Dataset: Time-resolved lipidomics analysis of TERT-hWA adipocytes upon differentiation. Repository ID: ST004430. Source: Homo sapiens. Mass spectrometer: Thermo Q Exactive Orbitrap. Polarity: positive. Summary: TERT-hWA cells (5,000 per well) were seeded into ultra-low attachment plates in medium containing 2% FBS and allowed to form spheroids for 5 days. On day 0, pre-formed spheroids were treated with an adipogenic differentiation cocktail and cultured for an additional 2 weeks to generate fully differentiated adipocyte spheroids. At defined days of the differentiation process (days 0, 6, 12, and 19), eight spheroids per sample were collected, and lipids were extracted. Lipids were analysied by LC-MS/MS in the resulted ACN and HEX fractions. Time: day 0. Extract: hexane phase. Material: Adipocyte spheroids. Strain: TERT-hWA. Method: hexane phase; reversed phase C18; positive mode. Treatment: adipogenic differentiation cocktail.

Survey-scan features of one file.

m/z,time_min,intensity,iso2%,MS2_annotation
330.2197,30.65,2.6e5,-,
275.2586,30.92,2.8e5,-,
291.2533,30.92,2.3e5,-,
512.4167,31.23,3.0e5,-,
394.3533,31.32,5.2e5,-,C21H48NO5+
553.4602,31.76,6.8e5,-,
284.9105,31.80,3.3e5,-,
414.2704,31.89,1.1e6,-,
272.9418,31.89,3.7e5,-,
554.4634,31.89,2.8e5,-,
383.2047,32.02,7.0e5,-,C18H32NaO7+
570.4586,32.02,3.1e5,-,C29H64NO9+
413.2668,32.07,4.1e6,-,
313.1930,32.07,5.3e5,-,
441.2983,32.07,3.4e5,-,
302.1448,32.20,4.4e5,-,
309.2041,32.25,2.4e5,-,
482.4061,32.29,5.4e5,-,C25H56NO7+
335.1257,32.51,1.2e6,-,
569.4341,32.51,4.5e5,-,
429.2409,32.51,4.1e5,-,
393.2983,32.51,3.0e5,-,
301.1414,32.55,2.4e6,-,
420.8856,32.55,1.0e6,-,
352.8979,32.55,8.7e5,-,
340.9292,32.55,5.0e5,-,
408.9169,32.55,4.2e5,-,
447.9048,32.55,3.3e5,-,
422.8823,32.55,3.3e5,-,
379.9171,32.55,3.2e5,-,
476.9046,32.55,3.2e5,-,
515.8925,32.55,2.9e5,-,
544.8922,32.55,2.9e5,-,
354.8949,32.55,2.8e5,-,
311.9295,32.55,2.4e5,-,
583.8798,32.55,2.4e5,-,
488.8733,32.60,8.3e5,31,
556.8608,32.60,6.9e5,-,
273.1677,32.60,6.8e5,-,
624.8482,32.60,6.3e5,-,
299.1106,32.60,5.1e5,-,
692.8356,32.60,4.9e5,-,
760.8230,32.60,3.8e5,-,
326.3786,32.60,3.8e5,-,
731.8438,32.60,3.1e5,-,
828.8106,32.60,3.1e5,-,
697.8501,32.60,3.0e5,-,
765.8377,32.60,2.9e5,-,
799.8315,32.60,2.8e5,-,
896.7976,32.60,2.6e5,-,
612.8795,32.60,2.6e5,-,
833.8252,32.60,2.4e5,-,
362.9265,32.64,1.8e7,2,
430.9142,32.64,1.7e7,3,
498.9018,32.64,1.2e7,3,
566.8893,32.64,9.0e6,3,
294.9392,32.64,8.4e6,-,
634.8766,32.64,7.4e6,4,
702.8640,32.64,6.1e6,3,
770.8515,32.64,4.9e6,-,
838.8389,32.64,3.7e6,4,
906.8264,32.64,2.7e6,-,
974.8141,32.64,1.9e6,4,
804.8452,32.64,1.5e6,-,
1042.8018,32.64,1.4e6,-,
736.8579,32.64,1.4e6,-,
668.8705,32.64,1.2e6,-,
872.8326,32.64,1.1e6,-,
1110.7893,32.64,9.9e5,-,
940.8202,32.64,8.3e5,-,
1178.7768,32.64,6.2e5,-,
600.8831,32.64,5.7e5,-,
1008.8079,32.64,5.5e5,-,
514.8760,32.64,5.1e5,-,
805.3469,32.64,4.5e5,-,
873.3344,32.64,4.1e5,-,
1076.7953,32.64,4.0e5,-,
1144.7832,32.64,3.3e5,-,
737.3593,32.64,3.2e5,-,
839.3406,32.64,3.1e5,-,
907.3281,32.64,2.9e5,-,
351.0997,32.64,2.9e5,-,
669.3720,32.64,2.4e5,-,
941.3218,32.64,2.4e5,-,
378.9006,32.69,7.7e5,-,
300.8956,32.69,7.3e5,-,
446.8882,32.69,7.2e5,-,
368.8830,32.69,6.5e5,-,
436.8708,32.69,5.5e5,-,
504.8586,32.69,4.6e5,-,
310.9130,32.69,4.3e5,-,
324.2172,32.69,3.8e5,-,
572.8466,32.69,3.8e5,-,
582.8632,32.69,3.8e5,-,
650.8507,32.69,3.0e5,-,
640.8340,32.69,3.0e5,-,
708.8210,32.69,2.9e5,-,
718.8385,32.69,2.6e5,-,
778.8384,32.69,2.3e5,-,
